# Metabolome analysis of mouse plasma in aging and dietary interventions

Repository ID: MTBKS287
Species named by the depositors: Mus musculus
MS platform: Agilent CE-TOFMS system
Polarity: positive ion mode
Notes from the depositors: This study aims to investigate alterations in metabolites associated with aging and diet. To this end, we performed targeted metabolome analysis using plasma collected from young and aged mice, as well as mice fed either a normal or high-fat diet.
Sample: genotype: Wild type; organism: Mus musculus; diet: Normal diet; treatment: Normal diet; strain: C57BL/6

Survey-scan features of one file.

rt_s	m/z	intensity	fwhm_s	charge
1636	165.004	2.5e3	5	-
1637	66.493	5.1e3	4	-
1638	107.069	4.0e3	8	-
1639	67.162	3.4e3	5	-
1640	74.136	2.6e3	8	-
1641	66.272	7.3e3	5	-
1642	117.006	3.0e3	5	-
1644	457.354	3.1e3	75	-
1645	66.728	4.0e3	7	-
1646	66.907	3.4e3	5	-
1647	66.024	8.9e3	7	-
1647	64.017	4.4e3	23	-
1649	67.247	2.9e3	4	-
1650	68.024	4.1e3	5	-
1650	385.292	2.6e3	15	-
1651	66.019	8.6e3	5	-
1652	425.213	6.9e3	98	-
1652	182.033	3.2e3	102	-
1653	84.963	2.8e3	6	-
1654	153.030	7.4e3	777	-
1654	134.997	5.1e3	7	-
1654	66.747	4.0e3	5	-
1655	457.347	2.8e3	12	-
1656	66.024	8.6e3	11	-
1658	66.390	5.7e3	7	-
1658	369.296	4.1e3	13	-
1658	66.230	8.0e3	11	-
1658	135.002	4.8e3	6	-
1659	65.911	9.7e3	7	-
1660	66.253	7.5e3	5	-
1660	67.219	2.9e3	5	-
1662	377.323	3.1e3	5	-
1663	66.559	4.9e3	9	-
1665	87.079	2.7e3	140	-
1666	66.286	7.0e3	7	-
1666	369.295	4.2e3	5	-
1667	97.171	7.7e3	83	-
1668	377.330	3.0e3	14	1
1668	83.149	3.0e3	27	-
1668	297.239	2.9e3	67	-
1668	107.073	3.7e3	4	-
1668	68.079	2.7e3	9	-
1670	151.089	4.0e3	33	-
1671	66.841	3.5e3	8	-
1671	457.346	2.6e3	9	-
1672	116.996	5.7e3	3	-
1672	66.587	4.8e3	5	-
1672	165.004	2.6e3	6	-
1673	84.963	2.6e3	9	-
1674	65.790	1.2e4	4	-
1674	66.634	4.5e3	5	-
1675	65.967	9.5e3	9	-
1675	66.230	8.0e3	6	-
1675	66.253	7.8e3	12	-
1675	66.399	5.9e3	7	-
1675	66.437	5.6e3	8	-
1675	69.000	5.2e3	7	-
1675	182.033	2.9e3	11	-
1676	68.020	3.9e3	7	-
1676	67.233	3.1e3	7	-
1676	134.997	6.7e3	5	-
1678	65.893	1.0e4	6	-
1678	65.991	9.0e3	11	-
1678	68.068	2.6e3	11	-
1679	369.302	4.3e3	9	-
1680	116.986	4.9e3	10	-
1680	117.008	3.0e3	7	-
1680	67.309	2.7e3	6	-
1681	66.024	8.7e3	15	-
1682	67.025	3.3e3	7	-
1684	84.073	2.5e3	5	-
1684	65.817	1.2e4	6	-
1685	75.079	6.1e3	464	-
1686	135.002	6.5e3	5	-
1686	162.991	5.4e3	45	-
1686	165.059	4.0e3	52	1
1686	84.962	3.1e3	22	-
1687	97.216	2.5e3	5	-
1688	66.752	3.8e3	4	-
1688	165.005	2.6e3	16	-
1691	377.330	3.5e3	45	1
1692	158.089	3.2e3	1271	-
1694	66.024	8.4e3	4	-
1694	66.851	3.6e3	5	-
1696	67.162	3.4e3	12	-
1696	385.291	2.9e3	36	-
1697	68.997	5.3e3	47	-
1697	66.531	4.8e3	6	-
1698	66.005	8.7e3	5	-
1698	83.149	2.9e3	7	-
1699	107.073	4.0e3	38	-
1699	66.893	3.4e3	6	-
1700	66.296	6.7e3	5	-
1701	116.986	5.2e3	29	-
1701	68.017	4.1e3	13	-
1701	66.926	3.4e3	5	-
1701	164.985	2.6e3	33	-
1702	135.002	6.0e3	10	-
1702	84.962	3.1e3	18	-
1702	66.691	4.0e3	4	-
1703	134.997	5.5e3	19	-
1703	117.007	2.8e3	7	-
1705	66.531	4.9e3	5	-
1706	66.582	4.7e3	9	-
1706	457.346	2.6e3	7	-
1707	65.855	1.1e4	5	-
1707	68.021	3.9e3	26	-
1707	97.210	3.8e3	12	-
1707	385.291	2.6e3	10	1
1707	165.004	2.6e3	10	-
1708	67.002	3.0e3	5	-
1708	67.200	2.9e3	11	-
1709	425.213	6.8e3	23	-
1709	67.026	3.3e3	15	-
1711	66.427	5.6e3	5	-
1712	117.010	2.9e3	7	-
1714	66.352	6.3e3	7	-
1714	69.000	5.6e3	12	-
1715	67.171	3.4e3	14	-
1716	65.855	1.1e4	5	-
1716	66.024	8.6e3	8	-
1716	66.973	3.1e3	7	-
1716	65.963	9.9e3	6	-
1716	64.018	4.4e3	136	-
1717	66.441	5.7e3	5	-
1717	297.239	2.9e3	19	-
1718	135.002	6.0e3	8	-
1718	162.991	4.8e3	8	-
1718	67.332	2.5e3	5	-
1719	67.025	3.2e3	6	-
1720	116.986	4.2e3	5	-
1720	66.752	3.8e3	4	-
1722	97.202	4.0e3	9	-
1722	83.149	3.1e3	33	-
1724	67.361	2.5e3	5	-
1725	134.997	4.6e3	3	-
1725	67.021	3.5e3	7	-
1726	311.254	4.9e3	513	-
1726	425.220	6.8e3	7	-
1726	66.460	5.6e3	6	-
1727	377.323	3.3e3	9	-
1728	66.484	5.4e3	4	-
1729	135.002	5.9e3	23	-
1730	162.991	4.7e3	34	-
1730	165.059	3.5e3	13	-
1730	74.135	2.6e3	5	-
1731	66.024	8.9e3	5	-
1731	425.213	6.9e3	25	-
1731	377.330	3.1e3	17	-
1731	385.291	2.5e3	19	1
1734	66.493	5.1e3	8	-
1734	66.983	3.3e3	3	-
1734	67.021	3.2e3	7	-
1734	97.202	2.5e3	5	-
1735	457.346	3.0e3	7	-
1736	66.530	5.2e3	9	-
1737	151.089	4.1e3	12	-
1738	116.986	4.1e3	3	-
1739	107.069	3.8e3	8	-
1740	68.021	3.8e3	6	-
1741	67.190	3.1e3	5	-
1742	66.029	8.7e3	5	-
1742	116.996	5.8e3	4	-
1742	66.432	5.7e3	9	-
1742	66.024	8.6e3	5	-
1743	68.017	3.8e3	4	-
1744	65.850	1.1e4	6	-
1746	66.469	5.2e3	5	-
1746	97.216	2.6e3	15	-
1747	182.033	2.9e3	7	-
1747	67.332	2.5e3	7	-
1748	165.059	3.5e3	14	-
1748	116.986	4.9e3	15	-
1748	151.090	4.2e3	55	-
1750	66.230	8.0e3	6	-
1750	68.023	3.9e3	5	-
1751	97.211	2.5e3	9	-
1752	385.291	2.6e3	41	-
1753	66.446	5.6e3	5	-
1753	66.785	3.8e3	4	-
1756	83.149	2.9e3	11	-
1756	51.105	2.7e3	124	-
1757	425.220	6.8e3	5	-
1757	107.073	3.9e3	51	-
1758	66.024	8.7e3	10	-
1760	68.999	5.5e3	50	-
1760	68.017	3.9e3	15	-
1762	457.353	2.8e3	27	-
1762	297.239	2.6e3	18	-
1762	116.986	5.1e3	9	-
1762	117.010	3.2e3	8	-
1763	165.063	4.2e3	9	-
1764	135.002	6.9e3	15	-
1764	165.005	2.5e3	16	-
1764	97.203	2.5e3	7	-
1764	182.033	2.7e3	16	-
1764	83.150	2.7e3	3	-
1765	425.213	6.5e3	17	-
1766	66.314	6.6e3	7	-
1766	66.686	4.2e3	7	-
